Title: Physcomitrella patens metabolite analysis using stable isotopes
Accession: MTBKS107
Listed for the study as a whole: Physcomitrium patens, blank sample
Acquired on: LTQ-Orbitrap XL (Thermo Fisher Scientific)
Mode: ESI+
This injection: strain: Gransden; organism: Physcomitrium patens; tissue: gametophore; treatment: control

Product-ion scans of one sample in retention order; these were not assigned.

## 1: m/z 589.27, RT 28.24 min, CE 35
323.22 1
421.27 1
437.23 1
460.09 1
557.24 100
570.65 2
571.29 8

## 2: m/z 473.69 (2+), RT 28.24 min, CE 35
251.04 27
455.24 3
456.20 3
559.29 1
696.29 100
697.28 12

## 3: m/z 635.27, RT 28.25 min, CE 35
454.13 3
472.34 7
480.19 4
498.13 6
589.21 6
599.33 2
607.22 12
617.18 100
625.78 3
626.40 3

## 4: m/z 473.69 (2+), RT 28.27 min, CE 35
225.27 1
251.05 51
252.03 2
436.37 1
454.19 6
455.20 5
456.20 3
694.30 2
696.32 100
697.29 20

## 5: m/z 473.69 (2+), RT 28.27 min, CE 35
251.04 25
455.31 3
456.28 2
559.27 1
696.23 100
697.28 12

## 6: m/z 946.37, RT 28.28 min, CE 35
696.28 100
927.18 1
928.17 1

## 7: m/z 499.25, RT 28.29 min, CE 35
227.10 17
229.24 20
299.21 32
327.17 24
337.27 16
355.31 90
401.28 25
425.22 37
480.11 36
481.23 100

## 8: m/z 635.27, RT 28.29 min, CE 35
454.18 3
472.20 9
480.15 4
498.30 6
589.28 5
599.25 2
607.14 12
617.16 100
625.75 3
626.36 2

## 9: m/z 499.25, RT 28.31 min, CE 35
299.15 24
327.13 17
355.23 79
401.27 65
425.10 33
439.19 17
463.25 20
480.18 59
481.23 100
482.25 29

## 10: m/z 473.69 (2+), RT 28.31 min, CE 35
251.09 25
437.13 2
455.14 11
456.26 2
464.50 2
696.28 100

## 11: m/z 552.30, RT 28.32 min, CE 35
201.13 2
229.16 3
355.25 100
481.23 3
492.20 1
498.74 9
499.38 56
516.44 3
517.17 6
534.12 8

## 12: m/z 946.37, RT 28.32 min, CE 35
696.32 100
927.29 2

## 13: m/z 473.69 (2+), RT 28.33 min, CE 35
251.07 29
252.08 1
455.34 3
456.27 6
464.62 1
696.24 100
697.35 20

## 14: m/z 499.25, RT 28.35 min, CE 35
299.11 31
337.22 20
355.21 98
371.20 19
401.30 72
425.17 28
463.19 22
480.10 50
481.22 100
482.37 27

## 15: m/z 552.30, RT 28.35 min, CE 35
201.13 2
229.23 3
355.25 100
481.22 3
499.19 61
516.10 1
517.17 8
533.57 2
534.27 5
543.00 2

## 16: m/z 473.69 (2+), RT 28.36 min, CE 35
251.12 24
294.14 3
428.23 1
437.13 3
455.17 12
456.26 3
464.81 1
559.24 1
694.44 1
696.29 100

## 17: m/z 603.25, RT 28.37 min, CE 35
313.24 3
422.29 3
440.12 2
448.16 4
450.27 3
466.17 40
559.24 100
575.30 1
584.37 4
585.31 36

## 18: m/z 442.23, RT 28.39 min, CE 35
247.04 25
249.02 56
275.25 20
276.00 32
316.93 27
350.81 100
354.04 16
368.84 60
423.19 15
424.27 29

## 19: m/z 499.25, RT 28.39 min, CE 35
227.13 17
229.26 18
299.18 29
327.13 22
355.29 100
371.18 18
401.20 24
425.22 37
480.43 26
481.24 71

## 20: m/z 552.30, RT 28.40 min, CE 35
201.18 2
229.24 4
355.24 100
481.14 3
499.17 59
516.22 2
517.21 8
533.43 1
534.29 4

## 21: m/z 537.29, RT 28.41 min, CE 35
235.16 7
253.27 10
271.25 29
289.10 50
465.00 7
482.92 22
500.24 9
501.09 65
518.38 27
519.08 100

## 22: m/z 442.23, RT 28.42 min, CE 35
247.01 26
248.86 79
275.21 18
276.06 39
316.97 33
350.19 26
350.92 100
354.04 16
368.84 66
424.49 25

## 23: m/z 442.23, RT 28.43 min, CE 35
249.03 63
250.09 51
276.16 45
276.99 24
317.93 40
350.80 56
351.80 100
369.07 37
369.99 68
425.25 54

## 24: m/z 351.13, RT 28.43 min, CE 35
143.01 12
146.87 5
201.01 74
229.06 10
247.14 37
264.96 6
305.22 5
315.17 9
333.04 100
342.04 5

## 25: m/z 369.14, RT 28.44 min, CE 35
114.99 1
143.07 5
201.08 13
219.04 1
228.99 1
247.10 16
323.07 1
333.06 8
350.94 100

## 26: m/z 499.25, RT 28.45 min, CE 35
229.19 23
299.15 31
327.27 23
337.22 22
355.25 100
371.27 20
401.32 27
425.16 41
463.25 18
481.16 87

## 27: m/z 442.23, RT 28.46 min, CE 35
246.99 21
249.04 52
275.29 18
275.97 34
294.04 12
316.86 27
350.90 100
354.10 19
368.84 56
424.65 15

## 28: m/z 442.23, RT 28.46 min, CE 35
249.04 47
249.96 50
275.93 34
276.91 28
317.97 26
350.90 54
351.95 100
369.07 37
369.87 41
425.37 35

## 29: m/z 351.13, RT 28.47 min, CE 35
129.11 3
143.06 11
201.03 74
219.06 3
229.15 10
247.04 30
264.94 5
305.12 3
315.09 6
332.99 100

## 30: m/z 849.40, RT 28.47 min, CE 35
319.84 25
517.77 36
583.16 17
599.26 17
634.51 17
677.63 19
687.24 32
715.88 18
787.61 18
831.29 100

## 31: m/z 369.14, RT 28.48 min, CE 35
143.09 6
201.10 14
219.09 2
246.96 15
333.16 8
350.90 100

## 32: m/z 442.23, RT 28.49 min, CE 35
231.11 14
246.99 23
248.89 77
275.19 20
276.00 34
317.02 28
350.88 100
354.09 19
368.87 66
424.56 20

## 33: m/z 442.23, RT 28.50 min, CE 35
248.31 32
249.06 52
250.05 41
276.16 38
276.96 28
317.21 32
351.11 54
352.01 100
368.71 26
369.75 82

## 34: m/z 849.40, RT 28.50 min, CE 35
496.27 17
519.35 14
527.65 23
599.16 11
645.26 12
793.31 16
805.28 25
806.28 19
831.23 100
832.22 29

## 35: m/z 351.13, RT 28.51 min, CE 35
115.01 4
143.06 12
201.02 75
229.04 10
231.17 3
247.11 26
265.03 4
307.03 3
315.16 4
333.00 100

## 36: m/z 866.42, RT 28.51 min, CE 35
493.51 10
635.29 13
649.14 6
704.53 26
711.50 9
748.95 18
771.98 24
822.61 25
830.07 24
848.44 100

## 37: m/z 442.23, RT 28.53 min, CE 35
231.06 17
247.04 24
248.39 15
249.00 69
275.24 20
275.97 33
316.98 28
350.87 100
368.76 69
424.63 17

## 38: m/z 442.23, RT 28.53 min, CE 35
248.13 31
249.08 61
250.08 52
277.01 34
318.09 29
351.07 62
351.88 100
368.96 30
369.96 66
425.46 46

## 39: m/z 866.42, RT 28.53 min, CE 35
263.32 28
640.08 31
686.45 22
704.33 42
769.88 32
812.50 45
821.07 24
822.63 60
838.49 22
848.32 100

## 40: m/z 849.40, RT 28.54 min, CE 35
518.53 67
599.20 59
687.19 72
689.34 52
690.62 100
696.28 45
731.07 47
769.92 42
788.59 53
831.58 75

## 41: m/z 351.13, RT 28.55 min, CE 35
143.04 12
201.07 82
219.03 2
229.11 10
231.00 3
247.04 27
264.94 5
307.16 5
315.18 3
333.01 100

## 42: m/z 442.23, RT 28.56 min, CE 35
247.03 20
248.43 19
249.04 56
275.33 22
275.97 32
316.90 28
350.87 100
354.08 15
368.85 55
424.71 15

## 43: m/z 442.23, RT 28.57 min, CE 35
248.21 23
248.98 41
250.01 36
276.12 21
277.10 23
317.99 28
350.86 33
351.88 100
369.83 38
425.44 31

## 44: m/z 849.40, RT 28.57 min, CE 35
287.33 90
333.32 62
515.57 63
601.53 57
641.12 83
661.40 71
821.22 67
830.30 64
830.93 100
831.56 96

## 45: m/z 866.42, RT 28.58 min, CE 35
303.27 15
399.23 20
407.40 16
550.62 19
553.27 26
704.36 17
718.91 27
768.72 31
822.76 39
848.37 100

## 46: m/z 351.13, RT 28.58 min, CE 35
114.96 3
143.03 12
201.01 68
219.05 3
229.08 8
247.04 27
264.91 6
307.12 3
315.25 3
332.98 100

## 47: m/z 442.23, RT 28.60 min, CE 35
247.02 26
248.86 78
275.14 17
275.98 36
316.86 33
350.03 15
350.91 100
354.17 21
368.81 71
424.40 19

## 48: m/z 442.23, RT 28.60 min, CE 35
248.32 18
249.15 36
250.10 32
275.92 33
276.92 25
350.77 29
351.90 100
368.59 18
369.82 54
425.46 26

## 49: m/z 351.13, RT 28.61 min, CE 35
143.11 11
201.16 69
205.08 4
219.02 4
229.12 8
231.01 3
247.02 20
264.94 4
315.16 7
333.07 100

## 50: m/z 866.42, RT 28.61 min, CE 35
406.03 11
494.33 11
618.30 10
686.44 11
776.01 15
822.31 14
830.28 11
834.05 9
835.07 12
848.41 100

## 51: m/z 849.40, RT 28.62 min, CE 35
623.30 20
651.37 12
686.92 15
687.62 13
765.70 22
772.39 23
805.44 31
830.78 63
831.39 100
839.80 19

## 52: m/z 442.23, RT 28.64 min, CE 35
247.09 21
249.00 64
275.16 15
275.96 33
316.97 28
350.23 17
350.88 100
354.11 17
368.87 59
424.48 24

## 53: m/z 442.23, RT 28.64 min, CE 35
249.01 53
249.97 60
276.08 38
277.01 39
317.96 32
351.09 63
351.98 100
368.84 32
369.88 73
425.40 41

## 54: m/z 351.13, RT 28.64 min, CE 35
143.00 8
147.09 6
201.09 57
204.93 4
229.14 10
231.03 4
247.06 20
314.30 3
315.20 9
333.03 100

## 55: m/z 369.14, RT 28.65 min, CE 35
115.01 2
143.11 6
201.10 14
219.04 2
247.01 13
323.21 2
332.97 10
350.90 100
359.44 2
360.33 3

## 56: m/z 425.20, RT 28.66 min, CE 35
321.25 15
363.59 8
368.99 10
379.27 10
389.31 14
393.16 7
394.28 8
397.26 14
407.13 100
415.97 16

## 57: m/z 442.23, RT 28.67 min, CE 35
231.16 14
247.12 20
249.08 57
275.29 20
276.05 31
316.90 24
350.79 100
354.18 13
368.80 52
424.63 22

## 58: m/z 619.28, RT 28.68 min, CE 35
398.27 1
438.23 2
456.26 5
464.28 4
468.18 2
482.12 7
573.29 6
591.32 6
601.19 100

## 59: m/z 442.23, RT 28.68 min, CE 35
248.07 35
249.04 74
250.05 57
276.06 51
276.85 41
351.15 83
352.00 100
368.81 36
369.91 85
425.51 44

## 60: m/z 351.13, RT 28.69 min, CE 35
143.11 5
147.02 7
187.05 5
201.07 32
247.19 11
265.03 5
277.32 5
307.09 5
315.30 8
333.05 100

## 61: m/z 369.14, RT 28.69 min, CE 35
143.09 5
201.05 13
247.01 14
308.39 3
323.27 3
332.51 4
333.14 10
350.48 34
351.11 100
360.06 4

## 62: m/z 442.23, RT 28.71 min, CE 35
247.16 23
248.84 80
275.22 19
275.95 39
316.98 34
350.09 16
350.88 100
354.07 17
368.78 79
424.60 21

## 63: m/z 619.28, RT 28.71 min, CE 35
398.17 1
438.22 1
456.21 4
464.32 4
468.28 2
482.23 5
573.29 4
591.20 8
601.20 100

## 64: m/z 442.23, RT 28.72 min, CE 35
248.41 27
249.05 42
249.88 46
276.00 31
276.85 34
318.01 29
351.12 54
351.91 100
369.96 68
425.38 55

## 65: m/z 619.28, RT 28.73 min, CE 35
456.41 3
457.33 5
465.32 3
469.24 2
482.20 2
483.14 4
574.38 4
591.38 2
592.31 10
602.19 100

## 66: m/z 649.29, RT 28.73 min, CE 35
482.17 6
486.20 2
494.30 3
512.19 8
603.37 4
617.25 17
631.21 100

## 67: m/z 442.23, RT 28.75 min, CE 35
247.03 22
248.89 77
275.30 22
276.04 31
316.79 28
350.08 17
350.87 100
354.12 18
368.88 66
424.50 28

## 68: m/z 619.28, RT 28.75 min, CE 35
398.22 1
428.29 2
438.22 3
456.14 8
464.26 3
470.15 2
482.06 5
573.29 6
591.16 13
601.21 100

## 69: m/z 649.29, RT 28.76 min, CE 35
482.20 6
486.19 3
494.35 3
512.29 8
603.33 5
617.16 18
631.24 100

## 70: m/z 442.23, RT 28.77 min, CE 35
248.17 26
249.03 48
249.96 33
275.95 20
276.95 37
317.82 29
351.00 48
351.92 100
369.78 56
425.30 57

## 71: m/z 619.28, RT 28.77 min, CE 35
429.31 2
456.40 4
457.31 7
465.34 3
471.26 2
483.25 4
574.29 6
591.31 4
592.23 18
602.14 100

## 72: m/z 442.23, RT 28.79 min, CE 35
176.80 39
247.00 19
248.87 71
275.85 28
317.20 15
350.18 17
350.97 100
368.83 56
423.39 15
424.41 38

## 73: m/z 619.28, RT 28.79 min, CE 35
428.20 3
438.16 4
456.20 14
464.21 4
470.15 3
482.30 6
573.25 7
591.21 24
600.45 19
601.25 100

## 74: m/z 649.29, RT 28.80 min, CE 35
398.20 1
482.29 6
486.23 4
494.24 3
512.26 8
559.24 1
603.32 5
617.19 19
631.23 100

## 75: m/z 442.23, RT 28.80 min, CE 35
248.31 33
249.20 60
250.03 40
276.86 35
318.00 30
351.28 69
351.99 90
368.80 45
369.79 84
425.45 100

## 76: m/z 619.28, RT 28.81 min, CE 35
439.29 4
456.25 6
457.29 12
465.35 4
483.15 5
574.28 8
591.30 4
592.21 29
601.32 12
602.25 100

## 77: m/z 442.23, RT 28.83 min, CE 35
176.84 67
248.97 65
276.01 14
316.91 18
350.31 15
351.03 100
367.95 13
368.83 73
423.33 18
424.44 67

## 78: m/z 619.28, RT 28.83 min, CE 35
428.23 3
438.22 5
456.18 16
464.17 3
470.22 3
482.26 5
573.27 8
591.15 32
600.42 17
601.24 100

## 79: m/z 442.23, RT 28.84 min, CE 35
177.08 23
248.95 31
250.06 38
318.02 23
351.21 50
351.98 73
369.09 24
370.03 47
425.15 100
425.99 25

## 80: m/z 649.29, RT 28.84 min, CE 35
482.19 7
486.28 6
494.27 3
512.28 5
559.35 2
587.07 1
603.31 5
616.71 2
617.32 18
631.22 100

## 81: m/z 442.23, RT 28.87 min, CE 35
176.19 16
176.94 72
231.01 13
248.90 48
275.97 9
316.91 12
350.91 100
368.80 66
423.26 22
424.38 60

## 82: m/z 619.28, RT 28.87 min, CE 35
398.30 2
428.31 3
438.17 5
456.15 16
464.26 3
470.10 3
482.12 6
573.25 8
591.17 29
601.13 100

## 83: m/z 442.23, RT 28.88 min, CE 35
176.87 39
177.97 23
249.03 42
318.07 33
350.87 59
351.95 94
368.71 23
369.86 75
424.59 37
425.32 100

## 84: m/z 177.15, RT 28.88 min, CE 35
95.02 12
107.16 13
121.12 28
131.11 39
133.07 28
134.11 10
135.16 29
149.16 100
159.15 88
160.10 9

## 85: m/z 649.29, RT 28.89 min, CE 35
398.29 1
482.31 7
486.27 4
494.23 3
512.18 4
559.33 1
603.38 5
617.24 20
631.22 100

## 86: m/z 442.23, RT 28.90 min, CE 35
176.28 12
176.90 72
248.41 12
249.06 40
316.89 11
350.92 100
367.99 13
368.78 66
423.11 13
424.34 86

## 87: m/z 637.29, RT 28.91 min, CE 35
474.25 3
482.16 10
500.17 5
587.18 2
591.24 5
605.23 10
619.17 100

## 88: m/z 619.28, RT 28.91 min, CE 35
398.18 3
428.24 3
438.17 5
454.16 3
456.21 16
464.22 4
482.28 4
573.27 7
591.15 30
601.14 100

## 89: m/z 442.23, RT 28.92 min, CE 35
176.67 39
177.95 29
249.03 26
250.05 27
351.00 42
352.00 83
368.67 28
369.53 48
424.68 42
425.41 100

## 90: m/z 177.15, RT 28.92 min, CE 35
107.07 16
121.02 26
131.16 29
133.07 28
135.08 44
148.58 9
149.19 89
156.39 9
159.08 100
160.15 9

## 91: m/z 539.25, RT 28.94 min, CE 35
179.11 8
189.16 31
197.12 65
207.21 100
208.18 12
273.21 46
291.11 43
455.24 68
456.35 13
521.19 14

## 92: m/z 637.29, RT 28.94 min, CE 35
474.22 4
482.13 10
500.26 4
587.30 2
591.27 4
605.25 10
619.17 100

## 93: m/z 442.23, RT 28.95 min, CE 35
176.28 12
177.00 55
248.96 56
275.93 12
317.11 10
350.88 100
368.24 23
368.94 49
423.31 16
424.36 77

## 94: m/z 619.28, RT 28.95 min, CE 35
398.27 3
438.20 5
456.17 18
464.21 4
470.11 4
482.26 7
573.29 8
591.18 31
600.65 14
601.30 100

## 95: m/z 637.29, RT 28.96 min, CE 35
475.25 3
482.32 4
483.20 8
500.18 2
501.25 4
591.84 2
592.46 4
606.26 10
619.57 15
620.23 100

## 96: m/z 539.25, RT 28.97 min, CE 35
189.15 34
197.13 69
207.19 100
208.25 10
273.17 51
291.09 44
455.22 76
456.31 12
481.33 9
521.13 16

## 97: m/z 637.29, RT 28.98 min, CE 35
474.23 4
482.15 10
500.10 4
587.16 2
591.23 4
605.27 9
619.18 100

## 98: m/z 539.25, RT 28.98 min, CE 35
189.15 37
197.08 68
198.15 45
207.16 96
208.26 90
274.21 50
292.17 37
455.45 41
456.26 100
522.15 31

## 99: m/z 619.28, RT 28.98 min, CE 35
398.25 3
428.34 3
438.30 5
456.19 15
464.17 4
470.24 3
482.31 6
573.29 7
591.19 28
601.13 100

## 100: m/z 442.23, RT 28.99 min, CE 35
176.99 57
247.17 15
248.89 72
275.96 19
317.05 17
350.27 16
351.04 95
368.79 69
423.23 12
424.30 100
